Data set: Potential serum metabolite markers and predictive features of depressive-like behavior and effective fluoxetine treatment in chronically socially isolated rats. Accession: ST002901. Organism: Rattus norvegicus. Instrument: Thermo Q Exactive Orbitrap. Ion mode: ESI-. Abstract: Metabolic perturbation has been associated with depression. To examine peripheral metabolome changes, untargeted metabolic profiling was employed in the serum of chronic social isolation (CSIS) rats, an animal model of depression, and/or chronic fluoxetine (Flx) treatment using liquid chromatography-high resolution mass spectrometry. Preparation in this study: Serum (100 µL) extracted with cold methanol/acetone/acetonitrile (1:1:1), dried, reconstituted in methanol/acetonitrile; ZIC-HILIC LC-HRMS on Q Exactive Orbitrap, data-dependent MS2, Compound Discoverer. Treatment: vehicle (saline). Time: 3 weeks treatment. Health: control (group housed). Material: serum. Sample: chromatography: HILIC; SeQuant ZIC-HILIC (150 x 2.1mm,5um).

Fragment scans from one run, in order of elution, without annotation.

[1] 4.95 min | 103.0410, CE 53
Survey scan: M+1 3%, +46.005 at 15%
VERY STRONG [> 50 %]:
103.041, 59.014, 57.034
STRONG [20–50 %]:
93.097, 67.968, 73.055, 79.990

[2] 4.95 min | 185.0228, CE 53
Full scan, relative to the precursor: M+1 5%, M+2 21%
VERY STRONG [> 50 %]:
142.951, 72.042, 129.943

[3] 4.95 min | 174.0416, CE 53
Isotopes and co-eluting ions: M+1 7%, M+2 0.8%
VERY STRONG [> 50 %]:
116.052, 117.066, 87.009, 66.998
STRONG [20–50 %]:
63.884

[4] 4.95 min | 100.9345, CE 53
VERY STRONG [> 50 %]:
99.927

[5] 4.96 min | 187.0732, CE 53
VERY STRONG [> 50 %]:
115.022, 58.030
STRONG [20–50 %]:
145.063, 66.010, 127.053, 183.078, 167.859

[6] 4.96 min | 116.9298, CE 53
VERY STRONG [> 50 %]:
99.927
STRONG [20–50 %]:
116.930, 73.030
MEDIUM [5–20 %]:
101.942

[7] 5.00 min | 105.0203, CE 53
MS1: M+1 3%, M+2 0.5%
VERY STRONG [> 50 %]:
105.021
STRONG [20–50 %]:
72.993, 75.009
MEDIUM [5–20 %]:
59.014
WEAK [≤ 5 %]:
80.881

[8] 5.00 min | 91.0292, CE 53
VERY STRONG [> 50 %]:
91.029
STRONG [20–50 %]:
57.112

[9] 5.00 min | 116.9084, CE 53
VERY STRONG [> 50 %]:
99.927
STRONG [20–50 %]:
73.030, 114.156

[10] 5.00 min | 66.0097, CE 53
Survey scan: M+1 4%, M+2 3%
VERY STRONG [> 50 %]:
66.010
WEAK [≤ 5 %]:
60.732, 54.464, 51.299, 58.872, 56.857, 62.591, 60.374, 62.310, 57.341, 62.980, 60.461, 60.966, 62.737, 60.830, 63.398, 50.733, 52.845

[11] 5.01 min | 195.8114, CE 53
VERY STRONG [> 50 %]:
91.975, 160.843, 146.436, 54.628

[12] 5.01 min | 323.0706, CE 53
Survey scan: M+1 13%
VERY STRONG [> 50 %]:
176.018
STRONG [20–50 %]:
164.212, 68.029, 195.768, 86.974, 50.055

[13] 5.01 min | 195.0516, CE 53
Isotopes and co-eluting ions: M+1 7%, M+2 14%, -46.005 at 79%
VERY STRONG [> 50 %]:
88.347, 101.801, 165.047, 53.288, 76.612, 67.704, 51.184, 52.986

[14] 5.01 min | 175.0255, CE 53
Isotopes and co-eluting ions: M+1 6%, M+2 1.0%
VERY STRONG [> 50 %]:
116.052, 82.312, 152.002, 52.168
STRONG [20–50 %]:
61.991

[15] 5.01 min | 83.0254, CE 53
VERY STRONG [> 50 %]:
83.026
STRONG [20–50 %]:
65.199, 54.516, 69.507

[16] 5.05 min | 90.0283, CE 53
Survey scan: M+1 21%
VERY STRONG [> 50 %]:
90.029
WEAK [≤ 5 %]:
57.975, 67.686, 60.077, 56.499

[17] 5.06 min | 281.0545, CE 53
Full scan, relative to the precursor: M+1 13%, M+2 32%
VERY STRONG [> 50 %]:
118.667, 164.255, 132.382, 130.374, 55.902, 110.864, 94.335, 52.518

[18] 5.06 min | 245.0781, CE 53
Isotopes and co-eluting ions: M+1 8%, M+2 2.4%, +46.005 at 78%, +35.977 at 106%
VERY STRONG [> 50 %]:
84.009, 245.079, 58.030
STRONG [20–50 %]:
91.974, 216.105, 100.042, 112.042, 236.217

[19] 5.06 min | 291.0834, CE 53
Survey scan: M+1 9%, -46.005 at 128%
VERY STRONG [> 50 %]:
91.974, 245.076, 77.062, 121.862, 70.886

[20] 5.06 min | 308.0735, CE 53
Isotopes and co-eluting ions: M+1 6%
VERY STRONG [> 50 %]:
74.537, 61.988, 216.391, 126.866, 250.012, 118.501, 80.776, 68.570, 65.676, 71.557

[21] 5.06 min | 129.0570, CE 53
VERY STRONG [> 50 %]:
84.943, 122.499, 116.375, 78.945

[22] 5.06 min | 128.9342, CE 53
VERY STRONG [> 50 %]:
84.944, 85.030, 86.358, 80.918

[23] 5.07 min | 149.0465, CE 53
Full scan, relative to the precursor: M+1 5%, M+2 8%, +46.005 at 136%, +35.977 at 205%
VERY STRONG [> 50 %]:
91.974, 83.735, 59.566, 86.506, 82.207

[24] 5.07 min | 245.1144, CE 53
VERY STRONG [> 50 %]:
58.030, 245.114, 84.010, 203.105
STRONG [20–50 %]:
155.047, 138.844, 67.057, 112.042, 72.084

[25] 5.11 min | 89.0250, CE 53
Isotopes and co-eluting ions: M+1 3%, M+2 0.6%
VERY STRONG [> 50 %]:
89.025
WEAK [≤ 5 %]:
71.014, 87.009

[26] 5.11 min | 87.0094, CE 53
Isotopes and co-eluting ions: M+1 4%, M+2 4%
VERY STRONG [> 50 %]:
87.009
MEDIUM [5–20 %]:
75.947, 59.014, 51.903

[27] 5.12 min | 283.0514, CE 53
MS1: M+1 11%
VERY STRONG [> 50 %]:
91.976, 71.987, 78.695, 59.073

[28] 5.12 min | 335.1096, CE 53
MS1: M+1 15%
VERY STRONG [> 50 %]:
89.025, 91.976, 112.891, 79.917
STRONG [20–50 %]:
58.051

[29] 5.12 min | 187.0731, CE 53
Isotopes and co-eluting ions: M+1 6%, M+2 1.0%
VERY STRONG [> 50 %]:
108.047
STRONG [20–50 %]:
79.958, 91.976, 126.077, 132.876
MEDIUM [5–20 %]:
116.922, 122.045, 58.030, 52.036, 65.093

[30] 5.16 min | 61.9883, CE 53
VERY STRONG [> 50 %]:
61.988

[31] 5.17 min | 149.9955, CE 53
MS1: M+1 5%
VERY STRONG [> 50 %]:
106.006, 149.995
STRONG [20–50 %]:
144.678, 99.322, 81.452, 62.232, 57.652, 54.532

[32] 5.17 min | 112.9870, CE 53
VERY STRONG [> 50 %]:
68.996
MEDIUM [5–20 %]:
59.090, 50.996

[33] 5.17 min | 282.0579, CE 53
VERY STRONG [> 50 %]:
171.924, 137.057, 246.771, 217.098, 158.152

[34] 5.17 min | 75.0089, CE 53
VERY STRONG [> 50 %]:
75.009
STRONG [20–50 %]:
60.881, 67.200, 60.920, 64.455

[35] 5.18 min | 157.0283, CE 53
VERY STRONG [> 50 %]:
91.974, 73.057

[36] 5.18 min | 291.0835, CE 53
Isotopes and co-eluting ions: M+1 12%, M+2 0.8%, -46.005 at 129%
VERY STRONG [> 50 %]:
216.250, 91.973, 199.078, 130.103

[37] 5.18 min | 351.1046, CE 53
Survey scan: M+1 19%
VERY STRONG [> 50 %]:
91.975
STRONG [20–50 %]:
289.268, 72.018, 63.938

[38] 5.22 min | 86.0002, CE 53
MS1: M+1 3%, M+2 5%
VERY STRONG [> 50 %]:
86.000
STRONG [20–50 %]:
76.027, 61.967
MEDIUM [5–20 %]:
50.943, 77.027

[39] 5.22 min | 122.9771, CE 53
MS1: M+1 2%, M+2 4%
VERY STRONG [> 50 %]:
79.958
STRONG [20–50 %]:
122.977
MEDIUM [5–20 %]:
94.982, 91.976, 72.094
WEAK [≤ 5 %]:
97.889

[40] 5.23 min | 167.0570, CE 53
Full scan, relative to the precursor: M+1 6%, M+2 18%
VERY STRONG [> 50 %]:
75.882, 71.806, 81.163, 66.632, 71.949, 63.591

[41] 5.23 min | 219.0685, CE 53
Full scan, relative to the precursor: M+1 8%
VERY STRONG [> 50 %]:
115.023, 219.069
STRONG [20–50 %]:
129.038
MEDIUM [5–20 %]:
91.977, 71.034, 53.932

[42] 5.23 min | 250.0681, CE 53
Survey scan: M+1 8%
VERY STRONG [> 50 %]:
173.096, 147.024, 133.050, 53.002

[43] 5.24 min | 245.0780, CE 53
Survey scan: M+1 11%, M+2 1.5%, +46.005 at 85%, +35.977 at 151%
VERY STRONG [> 50 %]:
213.209, 189.836, 163.793, 118.530

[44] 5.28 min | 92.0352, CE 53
VERY STRONG [> 50 %]:
92.035
MEDIUM [5–20 %]:
74.264, 85.846, 58.285

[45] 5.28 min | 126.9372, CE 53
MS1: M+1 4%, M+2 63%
VERY STRONG [> 50 %]:
82.947
STRONG [20–50 %]:
109.988, 79.870

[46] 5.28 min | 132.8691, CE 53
VERY STRONG [> 50 %]:
132.869
STRONG [20–50 %]:
102.545, 121.297, 67.578, 55.657
MEDIUM [5–20 %]:
51.258

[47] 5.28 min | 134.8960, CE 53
VERY STRONG [> 50 %]:
134.896
STRONG [20–50 %]:
99.927
MEDIUM [5–20 %]:
80.728

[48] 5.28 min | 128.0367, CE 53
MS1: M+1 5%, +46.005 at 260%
VERY STRONG [> 50 %]:
128.037
STRONG [20–50 %]:
80.063, 103.299

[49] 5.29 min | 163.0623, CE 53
VERY STRONG [> 50 %]:
73.030, 163.062
STRONG [20–50 %]:
95.980, 60.945, 161.173

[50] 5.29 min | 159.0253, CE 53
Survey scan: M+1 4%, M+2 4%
VERY STRONG [> 50 %]:
132.155, 118.956, 111.998, 156.121, 108.024, 135.961, 136.173, 103.090, 91.001, 65.944, 68.912, 80.880, 127.967, 93.031, 143.138, 57.956, 59.965, 57.967

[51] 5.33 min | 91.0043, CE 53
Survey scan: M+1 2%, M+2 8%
VERY STRONG [> 50 %]:
53.246, 51.977

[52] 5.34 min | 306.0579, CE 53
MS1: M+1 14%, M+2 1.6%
VERY STRONG [> 50 %]:
61.988
MEDIUM [5–20 %]:
261.936, 208.137, 51.922

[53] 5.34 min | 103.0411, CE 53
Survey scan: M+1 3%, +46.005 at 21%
VERY STRONG [> 50 %]:
59.014, 103.041, 57.034
STRONG [20–50 %]:
91.974, 66.881, 50.073

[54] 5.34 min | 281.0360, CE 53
VERY STRONG [> 50 %]:
135.156, 155.357, 228.462, 259.047, 242.597, 68.798, 64.774, 71.749, 51.249, 80.228

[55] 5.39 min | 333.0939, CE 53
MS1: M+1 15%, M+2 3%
VERY STRONG [> 50 %]:
89.025, 91.975
STRONG [20–50 %]:
322.656, 145.118

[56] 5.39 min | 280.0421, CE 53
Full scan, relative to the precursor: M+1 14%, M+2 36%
VERY STRONG [> 50 %]:
103.905, 176.075, 151.155, 187.202, 71.011

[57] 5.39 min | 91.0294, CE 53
VERY STRONG [> 50 %]:
91.030
STRONG [20–50 %]:
70.839, 65.668, 63.192

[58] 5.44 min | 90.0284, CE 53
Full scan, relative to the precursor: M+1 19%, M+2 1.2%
VERY STRONG [> 50 %]:
90.028
MEDIUM [5–20 %]:
72.936, 83.023
WEAK [≤ 5 %]:
52.898

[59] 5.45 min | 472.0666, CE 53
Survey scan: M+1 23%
VERY STRONG [> 50 %]:
91.977, 183.122, 199.075, 148.041, 317.724, 79.958, 249.015, 421.076, 62.011

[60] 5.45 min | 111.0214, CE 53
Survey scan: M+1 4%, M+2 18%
VERY STRONG [> 50 %]:
111.022
MEDIUM [5–20 %]:
81.240, 56.672

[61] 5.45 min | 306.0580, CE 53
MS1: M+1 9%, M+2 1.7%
VERY STRONG [> 50 %]:
61.988
STRONG [20–50 %]:
91.973, 91.977, 190.068, 178.797, 118.024, 123.997

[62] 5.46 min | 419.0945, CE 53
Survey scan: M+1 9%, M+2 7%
VERY STRONG [> 50 %]:
136.737, 98.761, 326.071, 56.187, 61.620, 64.086, 69.693, 88.604, 56.679, 66.568

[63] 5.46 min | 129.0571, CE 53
VERY STRONG [> 50 %]:
84.944, 80.985, 94.023, 58.969, 52.970

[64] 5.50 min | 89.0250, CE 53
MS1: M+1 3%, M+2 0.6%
VERY STRONG [> 50 %]:
89.025
WEAK [≤ 5 %]:
71.014, 87.009

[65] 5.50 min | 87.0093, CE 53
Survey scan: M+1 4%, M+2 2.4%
VERY STRONG [> 50 %]:
87.009
STRONG [20–50 %]:
78.235
MEDIUM [5–20 %]:
84.747, 67.507

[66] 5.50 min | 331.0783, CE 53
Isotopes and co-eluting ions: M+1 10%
VERY STRONG [> 50 %]:
87.009, 91.977
STRONG [20–50 %]:
200.114, 91.972

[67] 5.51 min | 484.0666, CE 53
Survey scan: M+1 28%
VERY STRONG [> 50 %]:
160.042, 159.033
STRONG [20–50 %]:
377.423, 100.908, 96.025

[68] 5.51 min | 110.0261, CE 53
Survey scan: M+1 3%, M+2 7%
VERY STRONG [> 50 %]:
110.026, 82.030
STRONG [20–50 %]:
91.975, 54.026

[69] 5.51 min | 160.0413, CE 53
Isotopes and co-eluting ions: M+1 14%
VERY STRONG [> 50 %]:
160.041
MEDIUM [5–20 %]:
131.040, 74.026, 56.967

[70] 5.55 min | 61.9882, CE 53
VERY STRONG [> 50 %]:
61.988

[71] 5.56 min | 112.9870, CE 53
VERY STRONG [> 50 %]:
68.996
MEDIUM [5–20 %]:
91.977, 69.027, 84.473, 107.366, 76.411

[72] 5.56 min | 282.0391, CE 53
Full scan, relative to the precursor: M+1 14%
VERY STRONG [> 50 %]:
262.191, 258.214, 77.076, 124.906

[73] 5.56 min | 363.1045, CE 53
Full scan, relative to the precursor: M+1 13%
VERY STRONG [> 50 %]:
119.036, 99.671, 60.539, 103.955, 114.389, 100.601, 94.829, 87.966

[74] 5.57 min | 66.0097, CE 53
VERY STRONG [> 50 %]:
66.010
WEAK [≤ 5 %]:
63.639
